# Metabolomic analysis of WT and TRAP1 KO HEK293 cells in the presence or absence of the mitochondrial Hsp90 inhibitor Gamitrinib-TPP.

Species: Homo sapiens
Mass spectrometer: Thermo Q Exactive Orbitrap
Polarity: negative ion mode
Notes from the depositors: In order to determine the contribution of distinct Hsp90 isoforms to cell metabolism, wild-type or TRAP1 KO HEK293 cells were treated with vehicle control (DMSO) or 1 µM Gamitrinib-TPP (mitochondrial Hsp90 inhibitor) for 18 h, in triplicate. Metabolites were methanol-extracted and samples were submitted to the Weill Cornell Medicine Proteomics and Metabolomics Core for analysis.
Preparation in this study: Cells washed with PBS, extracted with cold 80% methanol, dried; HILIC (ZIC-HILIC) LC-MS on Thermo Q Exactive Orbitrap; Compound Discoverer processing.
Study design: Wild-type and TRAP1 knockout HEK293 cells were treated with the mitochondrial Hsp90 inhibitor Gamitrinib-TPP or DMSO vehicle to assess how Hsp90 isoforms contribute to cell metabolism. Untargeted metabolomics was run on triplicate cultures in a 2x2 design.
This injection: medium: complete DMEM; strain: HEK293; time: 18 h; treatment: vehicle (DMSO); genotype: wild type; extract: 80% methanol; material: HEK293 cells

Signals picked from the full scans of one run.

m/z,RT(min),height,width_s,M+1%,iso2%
133.014,21.05,4.2e5,16,-,-
239.060,21.05,3.8e5,13,-,-
118.015,21.05,3.7e5,14,-,-
103.004,21.05,3.6e5,16,-,-
91.004,21.05,2.6e5,16,-,-
172.073,21.05,2.0e5,12,-,-
214.083,21.05,1.9e5,13,-,-
449.972,21.05,1.8e5,5,-,-
79.018,21.05,1.7e5,12,-,-
128.010,21.05,1.7e5,16,-,-
152.997,21.05,1.6e5,5,-,-
88.988,21.05,1.6e5,7,-,-
156.050,21.05,1.4e5,12,-,-
105.019,21.05,1.3e5,5,-,-
73.017,21.07,4.6e5,13,-,-
82.017,21.07,4.6e5,14,-,-
198.052,21.07,3.3e5,14,-,-
313.079,21.07,3.2e5,13,-,-
141.021,21.07,2.9e5,14,-,-
151.015,21.07,2.6e5,14,-,-
171.078,21.07,2.5e5,14,-,-
129.056,21.07,2.4e5,14,-,-
118.051,21.07,2.4e5,16,-,-
163.026,21.07,2.4e5,14,-,-
71.014,21.07,1.7e5,12,-,-
147.041,21.07,1.7e5,13,-,-
212.979,21.07,1.6e5,6,-,-
178.026,21.07,1.6e5,13,-,-
193.037,21.07,1.5e5,12,-,-
162.042,21.07,1.5e5,14,-,-
115.004,21.07,1.4e5,12,-,-
131.013,21.07,1.2e5,7,-,-
114.031,21.09,4.5e5,16,-,-
159.041,21.09,4.5e5,14,-,-
197.068,21.09,4.2e5,14,-,-
96.033,21.09,3.9e5,16,-,-
121.028,21.09,3.6e5,14,-,-
107.013,21.09,3.3e5,14,-,-
106.017,21.09,3.1e5,14,-,-
77.015,21.09,2.8e5,14,-,-
93.029,21.09,2.7e5,14,-,-
186.052,21.09,2.6e5,13,-,-
144.042,21.09,2.5e5,14,-,-
135.044,21.09,2.4e5,13,-,-
148.015,21.09,2.3e5,14,-,-
145.026,21.09,2.0e5,14,-,-
130.029,21.09,1.7e5,13,-,-
222.063,21.09,1.5e5,13,-,-
106.005,21.09,1.5e5,12,-,-
81.009,21.09,1.4e5,12,-,-
192.042,21.11,3.3e5,14,-,-
236.079,21.11,2.4e5,13,-,-
239.079,21.11,2.3e5,14,-,-
225.063,21.11,2.3e5,13,-,-
114.056,21.11,2.3e5,14,-,-
260.079,21.11,1.8e5,12,-,-
132.040,21.11,1.7e5,14,-,-
92.014,21.11,1.7e5,14,-,-
92.012,21.11,1.6e5,17,-,-
213.063,21.11,1.5e5,13,-,-
128.026,21.11,1.4e5,14,-,-
133.027,21.11,1.1e5,12,-,-
112.986,21.13,4.5e5,17,-,-
163.052,21.13,4.5e5,14,-,-
165.067,21.13,4.4e5,12,-,-
195.052,21.13,4.4e5,14,-,-
89.996,21.13,4.2e5,16,-,-
235.084,21.13,4.2e5,13,-,-
181.062,21.13,4.1e5,14,-,-
185.057,21.13,4.0e5,14,-,-
158.057,21.13,3.8e5,14,-,-
165.031,21.13,3.8e5,14,-,-
126.067,21.13,3.8e5,14,-,-
166.026,21.13,3.6e5,14,-,-
211.084,21.13,3.6e5,14,-,-
212.068,21.13,3.4e5,14,-,-
206.057,21.13,3.3e5,14,-,-
185.047,21.13,3.2e5,13,-,-
230.068,21.13,3.1e5,13,-,-
183.041,21.13,3.0e5,14,-,-
155.057,21.13,2.9e5,14,-,-
151.026,21.13,2.6e5,14,-,-
144.020,21.13,2.6e5,14,-,-
224.068,21.13,2.5e5,13,-,-
210.052,21.13,2.5e5,14,-,-
73.030,21.13,2.5e5,16,-,-
187.073,21.13,2.3e5,14,-,-
99.009,21.13,2.3e5,14,-,-
85.030,21.13,2.3e5,16,-,-
250.095,21.13,2.3e5,11,-,-
184.036,21.13,2.1e5,14,-,-
220.073,21.13,1.9e5,12,-,-
174.031,21.13,1.9e5,13,-,-
124.028,21.13,1.8e5,14,-,-
172.036,21.13,1.5e5,12,-,-
88.040,21.13,1.4e5,14,-,-
224.079,21.13,1.3e5,7,-,-
142.026,21.15,4.5e5,14,-,-
138.020,21.15,4.2e5,14,-,-
153.042,21.15,3.6e5,14,-,-
183.052,21.15,3.6e5,13,-,-
207.052,21.15,3.6e5,14,-,-
123.031,21.15,3.6e5,14,-,-
115.040,21.15,3.3e5,14,-,-
157.026,21.15,3.3e5,16,-,-
198.088,21.15,3.0e5,14,-,-
173.057,21.15,2.9e5,14,-,-
233.068,21.15,2.7e5,14,-,-
156.078,21.15,2.5e5,14,-,-
156.030,21.15,2.4e5,14,-,-
104.035,21.15,2.3e5,16,-,-
102.010,21.15,2.3e5,14,-,-
122.025,21.15,2.3e5,14,-,-
99.056,21.15,2.3e5,13,-,-
174.042,21.15,2.2e5,14,-,-
192.053,21.15,2.2e5,14,-,-
96.046,21.15,2.0e5,13,-,-
117.056,21.15,1.9e5,13,-,-
122.044,21.15,1.8e5,14,-,-
181.037,21.15,1.8e5,14,-,-
129.019,21.15,1.8e5,16,-,-
73.041,21.15,1.8e5,12,-,-
225.099,21.15,1.7e5,8,-,-
105.033,21.15,1.5e5,12,-,-
196.036,21.15,1.4e5,12,-,-
175.026,21.15,1.4e5,6,-,-
117.029,21.15,1.4e5,12,-,-
126.056,21.17,4.3e5,14,-,-
98.044,21.17,3.8e5,14,-,-
105.010,21.17,2.3e5,14,-,-
112.023,21.17,2.3e5,13,-,-
226.084,21.17,2.2e5,14,-,-
125.047,21.17,2.1e5,14,-,-
83.028,21.17,2.1e5,8,-,-
121.005,21.17,2.0e5,12,-,-
251.079,21.17,1.9e5,13,-,-
147.020,21.17,1.4e5,11,-,-
129.067,21.19,3.2e5,14,-,-
200.068,21.19,2.3e5,14,-,-
219.053,21.19,2.0e5,14,-,-
249.099,21.19,2.0e5,10,-,-
194.076,21.19,1.8e5,14,-,-
209.104,21.19,1.7e5,8,-,-
129.033,21.19,1.7e5,10,-,-
203.069,21.19,1.5e5,10,-,-
100.999,21.21,3.9e5,14,-,-
103.018,21.21,3.1e5,14,-,-
124.999,21.21,2.5e5,14,-,-
86.008,21.21,1.9e5,10,-,-
195.089,21.23,4.4e5,14,-,-
231.089,21.23,2.8e5,14,-,-
258.100,21.23,2.5e5,10,-,-
196.063,21.23,2.3e5,11,-,-
188.047,21.23,2.3e5,14,-,-
178.082,21.23,2.0e5,10,-,-
229.073,21.23,2.0e5,12,-,-
233.104,21.23,2.0e5,11,-,-
247.084,21.23,2.0e5,12,-,-
152.055,21.23,1.9e5,13,-,-
163.070,21.23,1.9e5,10,-,-
138.044,21.23,1.8e5,14,-,-
202.063,21.23,1.8e5,13,-,-
144.044,21.23,1.8e5,13,-,-
122.072,21.23,1.8e5,12,-,-
155.083,21.23,1.7e5,14,-,-
238.084,21.23,1.6e5,11,-,-
147.044,21.23,1.6e5,13,-,-
